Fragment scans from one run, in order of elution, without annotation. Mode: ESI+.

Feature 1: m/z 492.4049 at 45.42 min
MZ         abundance
---------------------
224.075    0.04
294.311    0.02
308.334    0.10
432.488    0.01
446.353    0.04
447.376    1.00
456.481    0.02
460.485    0.02
474.496    0.19
475.511    0.03

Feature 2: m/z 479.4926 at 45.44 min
MZ         abundance
---------------------
140.101    0.93
210.121    0.03
308.334    0.13
309.383    0.09
404.498    0.04
405.447    0.19
406.458    0.06
419.461    0.07
420.453    0.04
421.457    0.07
422.512    0.03
423.404    0.14
433.491    0.39
434.491    0.03
435.471    0.03
443.543    0.08
447.489    0.13
449.518    0.30
450.677    0.03
460.558    0.08
461.510    1.00
462.471    0.22

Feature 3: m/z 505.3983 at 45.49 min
MZ         abundance
---------------------
163.189    0.04
168.185    0.04
235.235    0.04
283.076    0.06
315.370    0.04
323.275    0.03
335.376    0.04
375.408    0.06
377.382    0.08
389.408    0.03
410.238    0.07
431.458    0.07
445.428    0.13
447.395    0.11
458.480    0.06
461.361    0.06
468.676    0.05
469.456    0.13
475.545    0.04
487.509    1.00
488.727    0.04
497.055    0.17

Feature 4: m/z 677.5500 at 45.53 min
MZ         abundance
---------------------
125.000    0.03
184.073    1.00
185.077    0.30
186.077    0.14

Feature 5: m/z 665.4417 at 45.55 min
MZ         abundance
---------------------
123.080    0.07
123.115    0.05
133.086    0.14
184.073    0.53
185.076    0.18
227.200    0.34
255.231    0.11
283.258    0.06
290.049    0.06
413.364    0.05
417.414    0.09
419.398    0.39
433.413    0.09
495.263    0.56
497.270    0.15
533.463    0.09
536.164    0.06
551.328    1.00
553.296    0.17
591.523    0.09
605.509    0.08
607.388    0.51

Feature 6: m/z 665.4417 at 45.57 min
MZ         abundance
---------------------
184.169    0.09
419.384    0.09
433.515    0.10
475.572    0.09
533.537    0.18
541.584    0.12
553.514    0.09
577.619    0.08
590.595    0.08
591.673    0.14
604.505    0.10
605.598    0.24
606.835    0.10
607.593    0.79
608.574    0.21
609.485    1.00
621.462    0.08
630.634    0.14
631.654    0.08
646.687    0.34
647.649    0.84
648.590    0.12

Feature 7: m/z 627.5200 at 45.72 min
MZ         abundance
---------------------
203.238    0.01
204.129    0.01
269.218    0.02
270.205    0.03
271.245    0.02
314.297    1.00
314.910    0.05
339.273    0.23
340.289    0.50
341.311    0.32
342.125    0.01
344.291    0.01
567.322    0.01
569.422    0.02
571.465    0.03
609.580    0.05
610.293    0.02

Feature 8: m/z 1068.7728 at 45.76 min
MZ         abundance
---------------------
99.044     0.03
111.044    0.03
125.060    0.01
133.086    0.02
155.070    0.03
227.200    0.97
255.231    0.87
283.263    1.00
309.280    0.01

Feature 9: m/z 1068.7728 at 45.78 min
MZ         abundance
---------------------
227.159    0.36
255.192    0.63
255.853    0.01
283.235    1.00
284.132    0.02
299.296    0.01
309.276    0.01
327.248    0.02
331.165    0.01
375.361    0.01
387.429    0.02
437.429    0.02
487.459    0.03
513.482    0.01
515.493    0.02
531.504    0.02
543.494    0.02
587.331    0.03
769.540    0.01
825.814    0.02
1050.476   0.03
1051.845   0.22

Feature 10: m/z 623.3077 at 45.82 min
MZ         abundance
---------------------
267.260    0.44
267.959    0.01
313.385    0.03
322.063    0.30
339.399    0.02
371.165    0.01
511.483    0.03
549.679    0.01
563.562    0.01
565.508    0.02
567.434    0.21
603.783    0.01
604.885    0.07
606.244    1.00

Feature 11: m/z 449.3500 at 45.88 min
MZ         abundance
---------------------
85.054     0.15
99.083     0.13
100.078    0.07
141.095    0.67
142.083    0.50
143.163    0.08
179.202    0.04
289.191    0.36
290.153    0.93
291.131    0.99
307.253    0.08
308.217    0.17
309.179    0.35
337.418    0.04
389.414    0.06
391.347    0.22
407.484    0.05
413.494    0.05
417.498    0.04
430.421    0.05
431.437    1.00
433.249    0.05

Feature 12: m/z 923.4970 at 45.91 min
MZ         abundance
---------------------
95.085     0.05
203.179    0.04
227.200    0.21
265.252    0.04
280.972    0.06
298.993    1.00
321.209    0.06
339.289    0.38
343.194    0.49
361.272    0.06
369.209    0.05
399.219    0.07
457.204    0.08
475.211    0.09
479.186    0.05
545.215    0.03
567.202    0.03
625.518    0.21
637.267    0.05
659.248    0.05
779.454    0.06
923.495    0.35

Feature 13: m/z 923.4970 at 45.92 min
MZ         abundance
---------------------
227.272    0.02
281.011    0.02
298.987    0.39
339.393    0.03
343.243    0.11
399.322    0.02
457.353    0.05
479.312    0.06
545.261    0.03
565.361    0.02
567.327    0.04
585.400    0.05
619.388    0.05
625.651    0.04
637.489    0.02
641.359    0.05
659.397    0.02
663.554    1.00
681.568    0.08
761.672    0.01
779.633    0.02
905.806    0.06

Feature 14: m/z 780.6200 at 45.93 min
MZ         abundance
---------------------
125.000    0.02
184.073    0.54
185.077    0.10
186.078    0.03
227.200    0.96
255.231    1.00

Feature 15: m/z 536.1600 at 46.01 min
MZ         abundance
---------------------
147.066    0.02
149.045    0.44
167.055    0.14
221.084    0.10
223.063    0.10
225.043    0.02
239.095    0.06
268.191    0.02
268.298    0.01
281.051    0.58
283.030    0.01
297.082    0.02
299.061    1.00
308.331    0.02
324.363    0.01
326.966    0.02
341.017    0.08
344.977    0.15
355.069    0.02
359.028    0.16
415.036    0.55
503.106    0.07

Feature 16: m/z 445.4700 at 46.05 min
MZ         abundance
---------------------
132.149    1.00
177.168    0.02
287.260    0.02
289.307    0.03
307.374    0.02
315.255    0.04
319.329    0.01
323.354    0.04
328.407    0.04
341.076    0.02
375.453    0.01
385.419    0.01
387.442    0.01
388.460    0.01
399.479    0.02
403.470    0.01
409.431    0.02
427.456    0.18
429.183    0.49
430.315    0.01
436.935    0.02

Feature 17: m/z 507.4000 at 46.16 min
MZ         abundance
---------------------
197.176    0.01
209.253    0.01
223.219    0.02
225.190    0.02
253.227    0.02
281.313    0.02
323.738    0.01
337.331    0.01
351.283    0.05
353.416    0.02
405.323    0.01
415.656    0.01
447.523    0.05
449.480    0.05
451.492    0.05
460.751    0.02
471.558    0.06
477.565    0.01
479.529    0.02
489.538    1.00
490.698    0.05
499.197    0.02

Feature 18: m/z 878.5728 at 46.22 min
MZ         abundance
---------------------
255.294    0.14
283.273    0.10
287.061    0.13
309.387    0.17
549.722    0.10
594.713    0.12
602.734    0.11
625.704    0.11
644.662    0.10
650.592    0.10
660.596    0.17
679.626    0.10
702.570    0.13
791.622    0.35
804.858    0.11
816.552    0.13
818.729    0.24
842.617    0.16
843.672    0.15
860.867    1.00
861.897    0.34
871.078    0.11

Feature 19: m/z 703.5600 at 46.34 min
MZ         abundance
---------------------
184.034    1.00
185.030    0.29
186.040    0.08
643.601    0.02
644.558    0.01
684.711    0.07
685.705    0.16

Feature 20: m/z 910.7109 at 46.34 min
MZ         abundance
---------------------
93.070     0.03
95.086     0.03
184.073    0.08
203.052    0.04
227.200    0.05
255.231    0.06
265.009    0.04
283.019    1.00
283.263    0.05
284.022    0.41
285.023    0.50
286.027    0.06
311.292    0.03
339.288    0.04
340.292    0.08
341.295    0.04
626.512    0.04
627.521    0.04
628.526    0.09
648.498    0.07
649.509    0.06
650.509    0.13

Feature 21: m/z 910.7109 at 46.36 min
MZ         abundance
---------------------
283.137    0.18
284.085    0.11
285.076    0.08
286.118    0.04
311.324    0.04
625.658    0.03
627.001    0.03
627.708    0.08
628.697    0.07
647.593    0.09
648.604    0.53
649.632    0.41
650.629    1.00
651.694    0.09
668.711    0.08
725.821    0.03
779.583    0.03
829.624    0.03
850.775    0.06
875.801    0.14
892.831    0.16
893.767    0.12

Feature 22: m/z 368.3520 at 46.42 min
MZ         abundance
---------------------
296.352    0.03
310.341    1.00
311.165    0.03
312.279    0.01
332.385    0.02
333.363    0.01
349.731    0.02
350.371    0.10

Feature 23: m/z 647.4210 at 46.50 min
MZ         abundance
---------------------
423.240    0.05
479.293    0.24
480.357    0.04
535.357    0.34
536.469    0.04
591.479    1.00
592.435    0.03
629.638    0.10

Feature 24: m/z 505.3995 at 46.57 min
MZ         abundance
---------------------
209.154    0.04
231.293    0.03
255.167    0.05
277.331    0.03
283.033    0.03
359.372    0.04
363.368    0.03
407.437    0.04
421.484    0.05
431.352    0.05
433.452    0.12
445.544    0.12
446.296    0.05
447.425    0.05
448.501    0.04
449.445    0.09
459.397    0.06
463.506    0.03
473.466    0.19
477.466    0.05
487.454    1.00
488.573    0.08

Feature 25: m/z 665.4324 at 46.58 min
MZ         abundance
---------------------
106.891    0.03
146.981    0.30
149.059    0.12
184.073    0.10
191.104    0.04
207.137    0.06
417.418    0.04
419.399    0.21
433.414    0.07
439.202    0.05
479.235    0.11
495.268    0.07
497.242    0.28
501.484    0.03
533.467    0.16
535.296    0.35
540.475    0.49
541.477    1.00
553.306    0.25
591.359    0.58
609.363    0.05
647.420    0.70

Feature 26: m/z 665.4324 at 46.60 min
MZ         abundance
---------------------
540.589    0.08
541.635    0.06
553.426    0.03
591.481    0.11
609.462    0.38
647.508    1.00
648.553    0.03

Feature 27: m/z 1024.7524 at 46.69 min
MZ         abundance
---------------------
99.044     0.03
111.044    0.04
125.060    0.01
133.086    0.02
155.070    0.03
227.200    1.00
255.232    0.84
283.263    1.00
309.279    0.02

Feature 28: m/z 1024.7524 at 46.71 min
MZ         abundance
---------------------
227.158    0.45
255.199    0.57
283.260    1.00
284.119    0.03
299.296    0.01
309.341    0.03
327.345    0.01
359.332    0.01
387.417    0.01
415.401    0.02
487.459    0.02
515.508    0.02
531.407    0.02
543.451    0.02
587.559    0.02
725.620    0.01
781.705    0.01
994.489    0.01
1006.766   0.02
1007.882   0.20

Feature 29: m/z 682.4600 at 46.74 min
MZ         abundance
---------------------
184.107    0.09
186.106    0.06
342.367    0.42
398.289    0.09
416.292    0.10
495.469    0.06
541.588    0.08
558.635    0.07
570.495    0.17
580.688    0.08
606.616    0.07
608.721    0.06
622.702    0.14
624.585    0.22
625.761    0.24
626.590    1.00
647.633    0.11
648.684    0.14
650.680    0.07
664.526    0.79
665.620    0.20
673.948    0.12

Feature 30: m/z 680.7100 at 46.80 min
MZ         abundance
---------------------
125.000    0.02
184.073    1.00
185.077    0.27
186.077    0.13

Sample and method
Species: Homo sapiens
MS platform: LTQ Orbitrap Velos
Preparation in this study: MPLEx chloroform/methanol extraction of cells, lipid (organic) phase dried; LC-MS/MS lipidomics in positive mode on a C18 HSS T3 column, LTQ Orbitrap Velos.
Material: primary lung fibroblasts
Time: 24 h
Method: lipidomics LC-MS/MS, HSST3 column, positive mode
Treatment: mock infection (control)
Data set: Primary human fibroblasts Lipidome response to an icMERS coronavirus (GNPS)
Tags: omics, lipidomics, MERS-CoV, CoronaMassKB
